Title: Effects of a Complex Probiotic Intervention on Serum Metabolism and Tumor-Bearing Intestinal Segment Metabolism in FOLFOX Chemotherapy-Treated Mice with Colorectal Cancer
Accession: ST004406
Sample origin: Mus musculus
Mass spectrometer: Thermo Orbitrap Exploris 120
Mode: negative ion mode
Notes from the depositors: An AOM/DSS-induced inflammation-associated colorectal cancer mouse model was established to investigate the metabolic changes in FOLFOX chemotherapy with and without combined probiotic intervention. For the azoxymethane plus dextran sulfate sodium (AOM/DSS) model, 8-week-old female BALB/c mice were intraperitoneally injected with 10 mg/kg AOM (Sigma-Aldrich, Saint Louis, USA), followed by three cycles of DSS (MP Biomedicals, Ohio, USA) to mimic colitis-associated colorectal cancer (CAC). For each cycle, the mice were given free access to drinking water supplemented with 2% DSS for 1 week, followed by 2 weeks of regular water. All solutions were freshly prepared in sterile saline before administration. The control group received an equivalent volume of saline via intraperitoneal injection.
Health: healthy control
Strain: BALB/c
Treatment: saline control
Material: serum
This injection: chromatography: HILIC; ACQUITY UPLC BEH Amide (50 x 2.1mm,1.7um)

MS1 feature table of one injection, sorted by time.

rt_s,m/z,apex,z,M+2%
56,617.270,1.0e6,1,11
56,502.028,9.1e5,1,-
56,669.018,8.1e5,1,17
56,297.981,7.6e5,-,-
56,323.002,7.5e5,-,-
56,543.022,5.7e5,-,-
56,533.975,5.4e5,-,-
56,229.143,5.3e5,-,-
56,1006.619,3.2e5,1,-
56,980.602,2.9e5,1,-
56,889.037,2.9e5,-,-
56,873.064,2.7e5,-,-
56,738.022,2.5e5,-,-
56,618.952,2.4e5,-,-
56,287.961,2.1e5,-,-
56,753.996,2.1e5,-,-
56,456.990,1.8e5,-,-
56,487.269,1.7e5,-,-
56,930.591,1.6e5,-,-
56,344.984,1.6e5,-,-
56,1174.607,1.5e5,-,-
56,114.935,1.5e5,-,-
56,296.984,1.5e5,-,-
56,296.955,1.4e5,-,-
56,857.090,1.4e5,-,-
56,847.623,1.4e5,-,-
56,411.038,1.3e5,-,-
56,383.014,1.3e5,-,-
56,475.009,1.1e5,-,-
56,398.933,1.1e5,-,-
56,427.012,1.1e5,-,-
56,184.051,1.1e5,-,-
56,171.051,1.1e5,-,-
56,974.015,1.0e5,-,-
56,413.289,9.9e4,-,-
56,248.972,8.5e4,-,-
56,376.183,7.0e4,-,-
56,592.357,6.9e4,-,-
56,279.033,6.7e5,-,-
56,285.963,4.1e5,-,-
56,281.087,4.0e5,-,-
56,139.001,3.6e5,-,-
56,186.986,2.9e5,-,-
56,254.989,2.4e5,-,-
56,602.979,2.3e5,-,-
56,378.083,2.0e5,-,-
56,162.981,1.6e5,-,-
56,641.088,1.4e5,-,-
56,331.247,1.3e5,-,-
56,281.012,1.2e5,-,-
56,118.992,1.2e5,-,-
56,304.235,1.1e5,-,-
56,374.980,1.0e5,-,-
56,190.050,1.0e5,-,-
56,407.006,9.6e4,-,-
56,329.010,9.2e4,-,-
56,515.027,9.0e4,-,-
56,405.004,8.7e4,-,-
57,179.988,4.5e5,-,-
57,424.085,3.0e5,-,-
57,192.050,2.3e5,-,-
57,314.063,2.1e5,-,-
57,440.059,2.0e5,-,-
57,164.056,1.8e5,-,-
57,330.037,1.3e5,-,-
57,355.019,1.2e5,-,-
57,389.031,1.1e5,-,-
57,852.536,1.0e5,-,-
57,375.252,9.7e4,-,-
57,499.053,8.1e4,-,-
58,137.986,5.6e5,-,-
58,194.045,2.3e5,-,-
58,366.985,1.5e5,-,-
58,407.979,1.4e5,-,-
58,188.034,1.3e5,-,-
58,206.048,1.2e5,-,-
58,109.040,1.1e5,-,-
58,128.046,1.1e5,-,-
58,88.040,1.1e5,-,-
58,537.286,1.1e5,-,-
58,256.049,9.8e4,-,-
58,337.075,9.7e4,-,-
58,95.025,7.9e4,-,-
58,295.226,7.8e4,-,-
58,218.092,7.8e4,-,-
58,205.159,3.1e5,-,-
58,294.928,2.5e5,-,-
58,583.223,1.6e5,-,-
58,186.055,1.5e5,-,-
58,483.910,1.2e5,-,-
58,364.219,1.2e5,-,-
58,297.151,1.2e5,-,-
58,116.043,1.1e5,-,-
58,231.076,1.1e5,-,-
58,863.560,1.0e5,-,-
58,312.957,9.4e4,-,-
58,309.278,6.8e4,-,-
59,382.113,4.8e5,1,-
59,149.027,3.3e5,-,-
59,445.205,3.3e5,-,-
59,265.065,1.6e5,-,-
59,467.936,1.1e5,-,-
59,535.398,1.0e5,-,-
59,223.045,7.6e4,-,-
59,199.021,6.8e4,-,-
59,265.146,6.6e4,-,-
60,202.071,8.3e5,-,-
60,125.024,1.8e5,-,-
60,290.087,1.5e5,-,-
60,238.047,1.3e5,-,-
60,146.045,1.2e5,-,-
60,146.024,9.5e4,-,-
60,449.325,8.5e4,-,-
60,341.108,8.1e4,-,-
60,326.186,6.8e4,-,-
60,363.216,4.5e5,-,-
60,480.307,2.8e5,1,-
60,478.292,2.2e5,-,-
60,227.052,1.6e5,-,-
60,380.173,1.5e5,-,-
60,262.092,1.1e5,-,-
60,448.180,1.1e5,-,-
60,199.169,9.9e4,-,-
60,106.040,9.9e4,-,-
60,198.112,9.7e4,-,-
60,397.123,8.7e4,-,-
60,289.042,8.1e4,-,-
60,111.008,7.8e4,-,-
60,541.262,7.2e4,-,-
60,778.458,6.8e4,-,-
60,116.050,6.4e4,-,-
61,593.271,1.8e5,1,-
61,226.047,1.1e5,-,-
61,308.116,7.6e4,-,-
61,242.021,7.3e4,-,-
61,582.376,6.5e4,-,-
62,118.058,3.2e5,-,-
62,235.972,2.5e5,-,-
62,286.068,2.0e5,-,-
62,145.050,1.8e5,-,-
62,199.058,1.6e5,-,-
62,380.086,1.2e5,-,-
62,271.081,1.0e5,-,-
62,254.062,8.7e4,-,-
62,331.101,7.7e4,-,-
62,258.178,7.4e4,-,-
62,926.608,7.3e4,-,-
62,314.240,6.6e4,-,-
62,295.102,5.1e5,1,-
62,242.069,5.0e5,-,-
62,267.107,4.6e5,1,-
62,846.619,3.4e5,-,-
62,191.082,1.8e5,-,-
62,147.066,1.7e5,-,-
62,270.064,1.4e5,-,-
62,310.113,1.4e5,-,-
62,158.988,1.2e5,-,-
62,245.043,9.1e4,-,-
62,765.505,7.4e4,-,-
62,302.042,7.1e4,-,-
63,168.033,7.0e5,-,-
63,159.029,4.7e5,-,-
63,137.035,2.8e5,-,-
63,193.050,1.7e5,-,-
63,870.618,1.3e5,-,-
63,898.583,1.2e5,-,-
63,153.016,1.1e5,-,-
63,250.967,9.8e4,-,-
63,128.035,9.6e4,-,-
63,417.320,9.6e4,-,-
63,804.585,9.3e4,-,-
63,267.122,8.3e4,-,-
63,201.112,8.3e4,-,-
63,232.923,7.9e4,-,-
63,324.072,7.7e4,-,-
63,231.977,5.4e4,-,-
64,99.008,7.5e5,-,-
64,476.276,2.1e5,1,-
64,143.991,1.6e5,-,-
64,223.019,1.5e5,-,-
64,143.071,1.2e5,-,-
64,873.701,1.1e5,-,-
64,127.051,9.2e4,-,-
64,259.042,8.3e4,-,-
64,144.029,8.0e4,-,-
64,353.208,7.4e4,-,-
64,217.002,1.5e6,1,-
64,146.965,1.3e6,-,-
64,156.990,1.2e6,-,-
64,555.315,1.0e6,1,-
64,459.271,4.3e5,1,-
64,313.237,3.6e5,-,-
64,201.024,3.1e5,-,-
64,539.248,2.2e5,-,-
64,239.076,2.0e5,-,-
64,511.252,1.9e5,-,-
64,475.245,1.7e5,-,-
64,354.118,1.6e5,-,-
64,473.256,1.4e5,-,-
64,191.001,1.3e5,-,-
